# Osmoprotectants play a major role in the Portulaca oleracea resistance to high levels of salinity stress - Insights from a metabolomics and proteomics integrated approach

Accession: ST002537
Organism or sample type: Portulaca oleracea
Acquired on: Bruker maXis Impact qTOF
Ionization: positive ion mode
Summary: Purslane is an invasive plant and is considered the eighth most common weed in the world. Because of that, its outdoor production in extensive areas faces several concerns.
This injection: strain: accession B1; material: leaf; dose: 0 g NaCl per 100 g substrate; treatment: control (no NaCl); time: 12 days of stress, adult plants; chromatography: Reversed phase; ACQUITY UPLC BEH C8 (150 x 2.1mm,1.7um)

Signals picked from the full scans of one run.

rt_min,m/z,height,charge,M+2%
0.71,397.270,1.1e3,-,-
0.71,438.378,1.0e3,-,-
0.73,353.267,1.1e3,-,-
0.73,378.900,8.3e2,-,-
0.73,304.896,1.2e3,-,-
0.73,300.896,1.1e3,-,-
0.73,719.858,9.4e2,-,-
0.75,424.896,1.2e3,-,-
0.75,306.141,1.1e3,-,-
0.75,722.515,9.7e2,-,-
0.78,431.242,1.2e3,-,-
0.78,700.842,9.4e2,-,-
0.79,308.193,7.9e2,-,-
0.80,331.923,7.9e2,-,-
0.81,300.201,8.8e2,-,-
0.81,838.598,8.6e2,-,-
0.82,372.884,1.0e3,-,-
0.82,299.161,1.0e3,-,-
0.83,304.895,1.3e3,-,-
0.83,489.804,9.4e2,-,-
0.83,325.200,9.4e2,-,-
0.83,362.865,9.1e2,-,-
0.83,526.432,8.4e2,-,-
0.83,440.871,7.8e2,-,-
0.83,297.242,1.1e3,-,-
0.83,751.536,7.9e2,-,-
0.84,291.267,1.1e3,-,-
0.84,293.284,1.0e3,-,-
0.85,925.662,8.4e2,-,-
0.86,468.389,9.1e2,-,-
0.90,315.157,1.4e3,-,-
0.90,372.319,1.4e3,-,-
0.91,284.957,1.8e3,-,-
0.91,397.271,8.0e2,-,-
0.92,306.894,8.2e2,-,-
0.93,310.201,1.0e3,-,-
0.93,722.515,8.5e2,-,-
0.94,339.344,8.6e2,-,-
0.94,415.271,8.6e2,-,-
0.96,496.833,1.1e3,-,-
0.96,489.806,8.5e2,-,-
0.96,371.100,8.1e2,-,-
0.97,527.154,1.4e3,-,-
0.97,758.884,8.4e2,-,-
0.98,350.117,1.7e3,-,-
0.98,509.849,1.7e3,-,-
0.98,343.103,1.2e3,-,-
0.98,510.848,9.8e2,-,-
0.98,758.278,9.6e2,-,-
0.98,372.101,9.4e2,-,-
0.98,1006.816,8.7e2,-,-
0.98,481.891,8.2e2,-,-
0.98,641.217,1.7e3,-,-
0.98,307.099,1.5e3,-,-
0.98,495.868,1.5e3,-,-
0.98,727.349,1.5e3,-,-
0.98,545.197,1.5e3,-,-
0.98,361.087,1.4e3,-,-
0.98,483.147,1.4e3,-,-
0.98,605.219,1.3e3,-,-
0.98,769.267,1.1e3,-,-
0.98,561.170,1.1e3,-,-
0.98,369.117,1.1e3,-,-
0.98,647.232,1.0e3,-,-
0.98,397.067,9.0e2,-,-
0.98,310.165,8.2e2,-,-
0.99,693.277,1.7e3,-,-
0.99,697.338,1.7e3,1,-
0.99,453.138,1.2e3,-,-
0.99,319.101,1.1e3,-,-
0.99,439.157,1.1e3,-,-
0.99,548.190,9.0e2,-,-
0.99,595.205,8.7e2,-,-
1.00,447.163,1.9e3,-,-
1.00,317.121,1.6e3,-,-
1.00,445.149,1.6e3,-,-
1.00,695.322,1.5e3,-,-
1.00,741.300,1.2e3,-,-
1.00,417.149,1.1e3,-,-
1.00,335.123,1.1e3,-,-
1.00,722.392,1.1e3,-,-
1.00,353.085,1.0e3,-,-
1.00,655.237,9.7e2,-,-
1.00,481.853,9.4e2,-,-
1.00,467.154,9.2e2,-,-
1.01,399.119,1.6e3,-,-
1.01,371.074,1.5e3,-,-
1.01,412.202,1.4e3,-,-
1.01,526.216,1.4e3,-,-
1.01,341.065,1.4e3,-,-
1.01,441.155,1.3e3,-,-
1.01,556.192,1.3e3,-,-
1.01,341.118,1.3e3,-,-
1.01,442.125,1.2e3,-,-
1.01,858.746,1.2e3,-,-
1.01,386.160,1.1e3,-,-
1.01,526.184,1.1e3,-,-
1.01,497.163,1.1e3,-,-
1.01,547.344,9.8e2,-,-
1.01,406.206,9.6e2,-,-
